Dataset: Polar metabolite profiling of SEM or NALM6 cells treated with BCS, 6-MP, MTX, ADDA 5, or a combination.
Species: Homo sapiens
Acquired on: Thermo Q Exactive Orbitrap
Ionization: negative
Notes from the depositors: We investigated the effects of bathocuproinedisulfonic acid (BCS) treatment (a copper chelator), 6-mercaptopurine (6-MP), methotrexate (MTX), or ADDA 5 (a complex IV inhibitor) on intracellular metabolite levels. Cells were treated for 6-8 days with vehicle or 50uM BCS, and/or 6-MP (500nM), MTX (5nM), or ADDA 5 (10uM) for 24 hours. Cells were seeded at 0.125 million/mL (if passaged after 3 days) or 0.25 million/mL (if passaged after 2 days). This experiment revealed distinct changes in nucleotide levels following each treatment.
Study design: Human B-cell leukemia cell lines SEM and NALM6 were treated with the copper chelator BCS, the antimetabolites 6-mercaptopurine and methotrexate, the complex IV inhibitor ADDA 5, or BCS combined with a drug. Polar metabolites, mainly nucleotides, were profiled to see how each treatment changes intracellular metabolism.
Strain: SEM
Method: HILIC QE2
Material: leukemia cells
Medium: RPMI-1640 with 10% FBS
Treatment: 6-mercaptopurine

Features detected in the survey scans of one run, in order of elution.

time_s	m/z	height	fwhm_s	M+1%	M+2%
635	107.025	1.3e5	7	-	-
635	452.994	1.3e5	10	-	-
637	437.019	1.6e6	13	16	4
637	228.997	1.2e6	16	7	-
637	574.091	3.4e5	14	-	-
637	596.073	2.7e5	16	17	-
637	75.006	2.2e5	6	-	-
637	456.993	2.2e5	12	15	-
637	213.079	1.8e5	134	-	-
637	598.104	1.8e5	9	33	-
637	417.041	1.4e5	9	-	-
638	232.047	1.8e5	19	-	-
638	260.041	1.6e5	25	-	-
638	438.983	5.0e5	9	-	-
638	453.994	4.0e5	10	19	-
638	337.089	2.8e5	32	-	-
638	152.037	1.7e5	27	-	-
638	409.033	1.6e5	7	-	-
638	114.021	1.4e5	36	-	-
640	190.073	4.1e5	31	-	-
640	223.025	1.7e5	9	-	-
640	261.109	1.6e5	9	-	-
640	124.042	1.5e5	35	-	-
640	310.989	1.4e5	10	-	-
641	154.982	3.2e5	21	-	-
641	421.099	1.6e5	12	-	-
643	323.062	7.1e5	17	15	-
644	135.031	2.0e6	12	-	-
644	333.060	5.3e5	10	11	-
644	407.083	2.0e5	25	-	-
644	81.046	1.8e5	143	-	-
644	166.055	1.7e5	41	-	-
644	172.026	1.6e5	27	-	-
646	259.022	1.9e5	14	-	-
646	264.073	1.4e5	27	-	-
647	395.063	1.6e5	12	-	-
649	394.032	7.5e5	12	-	-
649	335.976	5.2e5	21	13	11
649	580.956	2.9e5	21	-	-
649	292.067	2.3e5	20	-	-
649	407.009	1.6e5	18	-	-
650	392.016	1.2e6	22	-	-
650	362.005	8.8e5	9	-	-
650	182.010	6.2e5	25	13	-
650	379.966	4.7e5	20	14	10
650	365.054	3.6e5	9	11	-
650	125.026	3.3e5	18	-	-
650	198.987	3.0e5	13	-	-
650	453.089	2.8e5	21	22	-
650	369.032	2.5e5	12	-	-
650	333.027	2.3e5	12	-	-
651	376.021	6.8e5	12	-	-
651	361.022	5.3e5	13	13	-
651	321.027	1.8e5	20	-	-
651	318.015	1.5e5	8	-	-
651	360.026	1.5e5	13	-	-
651	410.988	1.3e5	13	-	-
652	161.047	1.5e6	13	8	-
652	349.022	7.9e5	12	14	-
652	319.012	6.6e5	8	9	-
652	396.031	3.9e5	10	-	-
652	348.026	2.0e5	13	-	-
652	116.984	1.9e5	44	-	-
652	247.027	1.4e5	9	-	-
652	123.010	1.3e5	24	-	-
653	445.054	3.1e5	9	11	-
653	242.055	3.0e5	12	-	-
653	121.042	2.6e5	19	-	-
653	141.021	2.5e5	43	-	-
653	359.007	2.2e5	12	-	-
653	203.001	1.7e5	12	-	-
653	396.972	1.5e5	10	-	-
655	345.058	1.7e6	13	14	-
655	243.062	1.4e6	12	12	-
655	183.042	2.7e5	15	-	-
655	139.053	1.9e5	16	-	-
655	337.042	1.9e5	17	-	-
655	193.036	1.8e5	13	-	-
655	283.057	1.8e5	10	-	-
655	229.036	1.3e5	18	-	-
655	123.058	1.3e5	21	-	-
656	367.040	1.3e5	13	-	-
656	192.052	1.4e6	12	-	-
656	96.970	1.1e6	18	-	-
656	100.040	4.6e5	107	-	-
656	350.073	3.2e5	17	-	-
656	213.052	2.8e5	16	-	-
656	322.078	2.8e5	17	9	-
656	236.042	2.6e5	10	-	-
656	295.055	1.7e5	13	-	-
656	255.063	1.3e5	15	-	-
656	553.080	1.3e5	19	-	-
657	356.063	2.6e5	12	22	-
658	465.089	1.4e6	15	18	5
658	134.047	2.1e5	9	-	-
658	206.031	1.9e5	22	-	-
659	266.088	9.6e5	12	9	-
659	170.995	7.4e5	12	-	-
659	365.037	4.7e5	14	13	-
659	257.042	2.0e5	13	-	-
660	263.052	1.4e5	13	-	-
660	361.041	1.3e5	16	-	-
661	338.073	6.0e5	13	14	-
661	74.025	3.0e5	18	-	-
661	118.016	2.9e5	18	-	-
661	289.033	2.1e5	14	-	-
661	452.050	1.8e5	10	-	-
661	218.031	1.8e5	13	-	-
661	426.982	1.5e5	10	-	-
661	259.057	1.3e5	7	-	-
662	88.988	7.1e5	25	-	-
662	389.017	3.1e5	11	16	-
662	146.011	2.2e5	9	-	-
662	237.026	2.1e5	16	-	-
662	149.010	2.0e5	12	-	-
662	109.042	1.7e5	41	-	-
664	273.025	2.1e5	16	-	-
664	129.094	1.3e5	12	-	-
665	78.959	3.1e5	21	-	-
665	86.025	2.7e5	12	-	-
665	306.083	2.1e5	14	-	-
665	305.062	1.8e5	19	-	-
665	197.010	1.7e5	15	-	-
665	333.066	1.3e5	16	-	-
665	101.061	1.3e5	31	-	-
667	437.019	1.7e6	35	-	-
667	157.013	5.5e5	46	-	-
667	311.062	2.0e5	15	-	-
667	440.999	1.8e5	16	-	-
667	573.107	1.8e5	13	-	-
667	535.037	1.3e5	9	-	-
668	135.026	2.1e6	12	-	-
668	135.072	1.2e6	9	-	-
668	332.063	1.0e6	16	-	-
668	134.991	5.6e5	7	-	-
668	366.087	4.6e5	12	-	-
668	135.040	4.4e5	16	-	-
668	208.047	4.2e5	10	-	-
668	135.020	3.2e5	9	-	-
668	207.095	1.7e5	16	-	-
668	744.086	1.4e5	6	-	-
669	393.906	1.3e5	13	-	-
670	88.988	1.3e6	43	-	-
670	438.983	1.2e6	13	16	-
670	534.970	8.2e5	15	23	-
670	278.057	2.8e5	21	-	-
670	574.091	1.3e5	15	-	-
671	307.048	1.1e6	19	-	-
671	582.077	1.6e5	23	-	-
671	415.037	1.6e6	18	15	-
671	351.038	1.4e6	42	15	5
671	379.033	1.2e6	28	-	-
671	279.053	1.2e6	19	10	-
671	647.006	1.0e6	10	21	10
671	134.049	1.0e6	15	-	-
671	72.993	7.1e5	10	-	-
671	282.020	5.4e5	12	34	-
671	71.014	5.0e5	7	-	-
671	264.474	4.7e5	16	16	-
671	350.042	3.5e5	42	-	-
671	378.037	3.1e5	28	-	-
671	438.022	2.4e5	29	-	-
671	422.794	2.3e5	6	-	-
671	105.758	1.9e5	24	-	-
671	281.463	1.6e5	6	-	-
671	248.078	1.5e5	4	-	-
671	228.984	1.4e5	8	-	-
671	290.008	1.4e5	7	-	-
671	261.025	1.3e5	12	-	-
671	437.006	1.3e5	23	-	-
671	581.094	1.3e5	12	-	-
671	447.992	1.2e5	13	-	-
672	306.052	2.8e5	19	-	-
672	426.021	1.9e6	15	15	6
672	735.982	1.9e6	15	36	25
672	117.021	1.6e6	16	-	-
672	392.904	7.9e5	16	-	-
672	545.968	3.0e5	15	28	23
672	171.140	2.1e5	86	-	-
672	587.980	1.4e5	16	-	-
674	135.026	2.0e6	12	-	-
674	263.976	7.7e5	12	10	-
674	91.022	3.4e5	494	-	-
674	364.072	1.7e5	14	-	-
675	135.036	1.7e6	18	-	-
675	135.074	1.1e6	9	-	-
675	367.486	4.9e5	12	32	-
675	457.996	4.4e5	19	-	-
675	207.005	3.8e5	18	-	-
675	458.040	2.7e5	15	-	-
675	303.036	2.3e5	19	-	-
675	281.051	2.0e5	11	-	-
675	308.051	1.5e5	16	-	-
675	757.968	1.3e5	16	-	-
677	363.068	9.9e5	26	-	-
677	334.041	3.3e5	9	-	-
677	266.052	2.8e5	12	-	-
677	199.171	2.1e5	94	-	-
677	307.067	2.1e5	17	-	-
677	380.064	1.4e5	18	-	-
